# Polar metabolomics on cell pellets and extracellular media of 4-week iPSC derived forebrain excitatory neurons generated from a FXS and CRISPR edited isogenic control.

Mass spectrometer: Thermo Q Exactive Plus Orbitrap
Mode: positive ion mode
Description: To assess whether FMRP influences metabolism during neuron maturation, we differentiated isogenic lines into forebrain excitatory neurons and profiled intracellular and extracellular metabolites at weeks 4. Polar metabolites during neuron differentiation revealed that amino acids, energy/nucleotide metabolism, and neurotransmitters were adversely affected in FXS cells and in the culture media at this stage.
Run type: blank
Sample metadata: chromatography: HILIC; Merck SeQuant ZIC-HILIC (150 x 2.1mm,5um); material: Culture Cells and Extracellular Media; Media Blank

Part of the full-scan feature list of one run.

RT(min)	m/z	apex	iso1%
12.46	113.108	4.2e6	-
12.46	123.056	2.2e6	-
12.51	147.113	6.4e7	7
12.51	130.086	3.9e7	0
12.51	84.081	1.4e7	7
12.51	129.102	2.1e6	8
12.51	86.097	1.9e6	-
12.54	88.076	5.8e6	-
12.54	191.077	2.7e6	-
12.54	131.090	2.5e6	6
12.54	358.200	2.4e6	15
12.54	111.092	2.3e6	-
12.54	118.087	2.1e6	-
12.54	169.095	1.5e6	-
12.54	110.072	1.5e6	-
12.54	100.112	1.1e6	-
12.54	234.077	9.9e5	-
12.56	84.081	1.5e7	6
12.56	212.095	1.3e7	7
12.56	74.097	1.0e7	-
12.56	191.103	2.2e6	8
12.56	114.092	1.3e6	-
12.61	84.081	1.5e7	-
12.61	113.108	4.2e6	-
12.61	129.102	2.0e6	-
12.63	132.102	3.6e6	-
12.66	128.071	1.0e6	-
12.75	100.113	1.1e6	-
12.80	171.149	4.0e6	-
12.80	87.092	9.6e5	-
12.85	86.097	1.9e6	-
12.95	100.113	1.2e6	-
13.02	74.097	1.1e7	-
13.02	158.093	1.2e6	-
13.02	87.092	1.1e6	-
13.04	175.119	1.3e8	7
13.04	88.076	5.8e6	-
13.04	116.071	4.6e6	-
13.04	197.101	3.3e6	8
13.04	181.139	1.8e6	-
13.04	219.109	1.8e6	7
13.04	386.207	1.8e6	16
13.04	371.212	1.3e6	17
13.04	219.083	1.2e6	9
13.04	349.231	1.2e6	15
13.04	130.098	1.2e6	6
13.09	111.092	2.2e6	-
13.09	175.127	9.2e5	-
13.11	74.097	1.1e7	-
13.11	176.116	2.1e6	7
13.11	114.092	1.3e6	-
13.11	175.113	9.0e5	-
13.19	118.087	1.9e6	-
13.19	130.159	1.6e6	-
13.23	74.097	1.1e7	-
13.31	171.149	4.1e6	-
13.35	100.113	1.1e6	-
13.40	74.097	1.0e7	-
13.60	74.097	1.1e7	-
13.60	88.076	5.7e6	-
13.62	111.092	2.1e6	-
13.62	130.159	1.6e6	-
13.64	164.067	1.2e6	7
13.69	123.041	1.8e6	-
13.77	74.097	9.5e6	-
13.79	88.076	5.3e6	-
13.81	74.097	8.6e6	-
13.84	171.149	3.7e6	-
13.96	74.097	1.0e7	-
14.10	74.097	9.7e6	-
14.22	88.076	5.6e6	-
14.25	74.097	1.0e7	-
14.27	111.092	2.0e6	-
14.35	87.092	1.2e6	-
14.39	74.097	1.2e7	-
14.42	114.092	1.4e6	-
14.42	100.113	1.3e6	-
14.44	88.076	5.9e6	-
14.47	171.149	4.2e6	-
14.56	74.097	1.2e7	-
14.63	88.076	6.2e6	-
14.63	130.159	1.7e6	-
14.75	74.097	1.3e7	-
14.75	111.092	2.5e6	-
14.75	100.113	1.3e6	-
14.85	74.097	1.2e7	5
14.87	88.076	6.4e6	-
14.90	100.113	1.4e6	-
14.90	139.123	9.3e5	-
14.99	72.082	4.0e6	-
15.04	123.056	2.8e6	-
15.07	74.097	1.1e7	-
15.14	88.076	6.2e6	-
15.16	72.081	4.4e6	-
15.16	130.159	1.7e6	-
15.16	87.092	1.2e6	-
15.21	116.071	2.1e7	5
15.21	118.087	2.8e6	-
15.21	104.107	1.5e6	-
15.21	73.077	1.0e6	-
15.33	88.076	6.4e6	-
15.33	130.159	1.6e6	-
15.50	130.159	1.6e6	-
15.55	74.097	1.2e7	-
15.55	171.149	4.3e6	-
15.57	87.092	1.1e6	-
15.67	72.081	4.6e6	-
15.82	123.056	3.0e6	-
15.82	111.092	2.3e6	-
15.82	130.159	1.7e6	-
15.82	89.108	1.0e6	-
15.89	74.097	1.2e7	-
15.89	88.076	6.8e6	-
15.89	114.092	1.5e6	-
15.91	171.149	4.2e6	-
15.98	72.081	5.2e6	-
16.06	116.071	3.9e6	-
16.08	123.056	3.1e6	-
16.11	74.097	1.4e7	5
16.11	72.081	5.6e6	-
16.25	111.092	2.3e6	-
16.32	116.071	3.7e6	-
16.35	171.149	4.0e6	-
16.37	130.159	1.7e6	-
